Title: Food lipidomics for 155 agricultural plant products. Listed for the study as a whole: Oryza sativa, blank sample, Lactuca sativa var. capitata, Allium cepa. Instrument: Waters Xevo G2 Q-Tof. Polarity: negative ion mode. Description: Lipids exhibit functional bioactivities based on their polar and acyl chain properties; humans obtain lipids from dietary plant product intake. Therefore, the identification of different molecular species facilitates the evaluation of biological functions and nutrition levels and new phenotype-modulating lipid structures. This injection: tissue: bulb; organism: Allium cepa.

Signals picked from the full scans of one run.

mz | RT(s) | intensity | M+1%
124.0514 | 585 | 2.1e2 | -
142.8795 | 585 | 3.6e2 | -
144.8856 | 585 | 2.8e2 | -
187.9417 | 585 | 2.4e2 | -
127.0521 | 586 | 2.8e2 | -
318.7149 | 586 | 2.2e2 | -
197.8098 | 586 | 6.2e2 | -
120.0574 | 586 | 1.8e2 | -
485.2781 | 586 | 4.0e2 | -
231.9292 | 586 | 2.3e2 | -
134.0364 | 587 | 2.9e2 | -
127.0487 | 587 | 6.2e2 | -
671.4656 | 587 | 5.5e2 | -
199.8022 | 587 | 4.8e2 | -
699.4941 | 587 | 2.4e2 | -
732.4480 | 587 | 2.5e2 | -
221.8455 | 588 | 1.9e2 | -
694.4431 | 588 | 1.9e2 | -
695.4636 | 588 | 5.3e2 | -
137.0055 | 588 | 4.8e2 | -
691.4341 | 588 | 4.5e2 | -
197.8124 | 588 | 6.7e2 | -
182.8355 | 588 | 2.1e2 | -
670.4509 | 588 | 4.8e2 | -
221.8392 | 589 | 2.6e2 | -
110.0408 | 589 | 2.3e2 | -
1129.9889 | 589 | 1.8e2 | -
318.7133 | 589 | 2.6e2 | -
727.4202 | 589 | 2.6e2 | -
157.9295 | 590 | 2.6e2 | -
201.9609 | 590 | 2.0e2 | -
693.4595 | 590 | 4.3e2 | -
123.0575 | 590 | 2.9e2 | -
142.8833 | 590 | 4.0e2 | -
257.8237 | 590 | 2.6e2 | -
221.8430 | 591 | 2.8e2 | -
696.4661 | 591 | 2.3e2 | -
692.4409 | 591 | 2.7e2 | -
672.4598 | 591 | 2.6e2 | -
226.8947 | 591 | 2.4e2 | -
219.8451 | 591 | 5.4e2 | -
124.0548 | 591 | 4.1e2 | -
324.9597 | 592 | 3.5e2 | -
238.8637 | 592 | 2.0e2 | -
130.0428 | 592 | 1.8e2 | -
197.8089 | 592 | 3.7e2 | -
691.4210 | 592 | 2.0e2 | -
322.7143 | 592 | 5.1e2 | -
672.4741 | 592 | 2.6e2 | -
324.7144 | 592 | 2.1e2 | -
182.8393 | 592 | 2.4e2 | -
150.0648 | 592 | 1.8e2 | -
216.9122 | 592 | 1.8e2 | -
139.0089 | 593 | 1.9e2 | -
691.4346 | 593 | 6.5e2 | -
320.7149 | 593 | 3.7e2 | -
696.4733 | 594 | 2.0e2 | -
693.4499 | 594 | 5.2e2 | -
187.9405 | 594 | 2.7e2 | -
324.7138 | 594 | 2.1e2 | -
123.0586 | 594 | 2.6e2 | -
101.9367 | 594 | 2.1e2 | -
146.9649 | 595 | 2.9e2 | -
101.9350 | 596 | 2.8e2 | -
320.7194 | 596 | 3.8e2 | -
199.8069 | 596 | 2.9e2 | -
695.4565 | 596 | 4.7e2 | -
142.8805 | 596 | 3.0e2 | -
142.8837 | 597 | 3.9e2 | -
257.8172 | 597 | 2.3e2 | -
754.4205 | 597 | 1.8e2 | -
695.4698 | 597 | 4.4e2 | 55
221.8420 | 597 | 3.2e2 | -
182.8373 | 597 | 2.5e2 | -
755.4394 | 597 | 2.1e2 | -
106.0408 | 597 | 3.1e2 | -
324.7140 | 597 | 2.6e2 | -
693.4613 | 598 | 5.4e2 | -
670.4519 | 598 | 4.8e2 | -
255.8258 | 599 | 2.1e2 | -
137.0075 | 599 | 5.9e2 | -
197.8108 | 599 | 5.5e2 | -
124.0511 | 599 | 3.0e2 | -
142.8858 | 599 | 2.4e2 | -
320.7095 | 599 | 6.4e2 | -
199.8047 | 599 | 4.0e2 | -
221.8463 | 599 | 3.8e2 | -
219.8457 | 600 | 4.5e2 | -
195.8123 | 600 | 4.8e2 | -
146.9685 | 600 | 2.6e2 | -
142.8827 | 600 | 3.1e2 | -
318.7215 | 600 | 2.2e2 | -
485.2850 | 601 | 5.5e2 | -
697.4900 | 601 | 4.1e2 | -
691.4357 | 601 | 5.9e2 | -
121.0394 | 602 | 2.3e2 | -
695.4709 | 602 | 5.5e2 | -
693.4498 | 602 | 4.6e2 | -
187.9417 | 602 | 2.2e2 | -
216.9136 | 602 | 2.0e2 | -
221.8455 | 602 | 1.9e2 | -
197.8068 | 602 | 2.8e2 | -
692.4341 | 603 | 2.4e2 | -
107.0253 | 603 | 2.1e2 | -
146.9651 | 603 | 2.1e2 | -
124.0503 | 603 | 1.8e2 | -
106.0412 | 604 | 2.0e2 | -
197.8088 | 604 | 6.0e2 | -
322.7128 | 605 | 5.3e2 | -
231.9286 | 605 | 2.1e2 | -
691.4466 | 605 | 3.3e2 | -
136.0499 | 605 | 2.2e2 | -
221.8407 | 605 | 2.1e2 | -
130.0374 | 605 | 1.8e2 | -
318.7161 | 605 | 3.1e2 | -
673.4792 | 606 | 2.9e2 | -
672.4800 | 606 | 2.5e2 | -
697.4725 | 606 | 2.3e2 | -
134.8989 | 607 | 2.3e2 | -
148.0541 | 607 | 1.9e2 | -
261.8887 | 608 | 2.6e2 | -
318.7139 | 608 | 2.1e2 | -
195.8095 | 609 | 3.0e2 | -
692.4426 | 609 | 2.5e2 | -
107.0245 | 609 | 2.4e2 | -
187.9433 | 609 | 2.6e2 | -
112.9986 | 609 | 2.3e2 | -
110.0447 | 609 | 1.8e2 | -
148.0511 | 610 | 1.8e2 | -
672.4727 | 610 | 4.3e2 | -
197.8147 | 610 | 3.7e2 | -
106.0411 | 610 | 3.4e2 | -
134.0354 | 610 | 2.6e2 | -
121.0419 | 610 | 4.4e2 | -
187.9457 | 611 | 3.2e2 | -
767.4222 | 611 | 2.6e2 | -
732.4595 | 611 | 1.8e2 | -
144.8835 | 612 | 4.7e2 | -
195.8129 | 612 | 4.4e2 | -
199.8074 | 612 | 2.7e2 | -
255.8191 | 612 | 1.8e2 | -
124.0507 | 612 | 3.4e2 | -
261.8872 | 612 | 2.7e2 | -
324.7180 | 613 | 3.6e2 | -
219.8427 | 613 | 5.6e2 | -
691.4382 | 613 | 4.3e2 | -
216.9102 | 613 | 1.9e2 | -
146.9661 | 613 | 2.3e2 | -
231.9290 | 614 | 2.1e2 | -
197.8072 | 614 | 4.0e2 | -
137.0346 | 614 | 2.2e2 | -
697.4792 | 615 | 4.4e2 | -
124.0544 | 616 | 3.2e2 | -
130.0405 | 616 | 2.1e2 | -
199.8131 | 616 | 5.7e2 | -
673.4670 | 616 | 3.4e2 | -
150.0632 | 616 | 2.5e2 | -
137.0283 | 616 | 1.8e2 | -
671.4764 | 616 | 5.8e2 | -
221.8408 | 616 | 3.0e2 | -
187.9434 | 616 | 2.3e2 | -
485.2939 | 617 | 2.1e2 | -
219.8474 | 617 | 6.5e2 | -
754.4198 | 617 | 1.8e2 | -
670.4531 | 617 | 5.8e2 | -
324.7148 | 618 | 2.3e2 | -
695.4595 | 618 | 3.9e2 | -
148.0501 | 618 | 2.0e2 | -
432.6408 | 618 | 1.8e2 | -
144.8832 | 618 | 3.6e2 | -
139.0084 | 619 | 2.7e2 | -
755.4305 | 619 | 2.0e2 | -
694.4634 | 619 | 2.2e2 | -
124.0471 | 619 | 1.9e2 | -
322.7147 | 619 | 4.0e2 | -
157.9321 | 619 | 2.4e2 | -
187.9392 | 619 | 2.2e2 | -
121.0427 | 620 | 2.3e2 | -
693.4544 | 620 | 4.7e2 | -
195.8136 | 620 | 3.8e2 | -
144.8794 | 621 | 5.5e2 | -
219.8515 | 621 | 3.8e2 | -
148.0546 | 621 | 1.9e2 | -
197.8101 | 621 | 4.5e2 | -
199.8042 | 621 | 2.5e2 | -
142.8834 | 621 | 4.5e2 | -
106.0418 | 621 | 3.3e2 | -
224.8981 | 622 | 2.6e2 | -
697.4849 | 622 | 2.5e2 | -
261.8905 | 622 | 1.9e2 | -
221.8410 | 622 | 2.7e2 | -
219.8455 | 623 | 2.5e2 | -
691.4328 | 623 | 4.2e2 | -
123.0561 | 623 | 4.1e2 | -
695.4542 | 623 | 2.4e2 | -
112.9996 | 624 | 1.8e2 | -
693.4486 | 625 | 4.2e2 | -
695.4647 | 625 | 3.9e2 | -
199.8063 | 625 | 5.2e2 | -
697.4871 | 625 | 4.3e2 | -
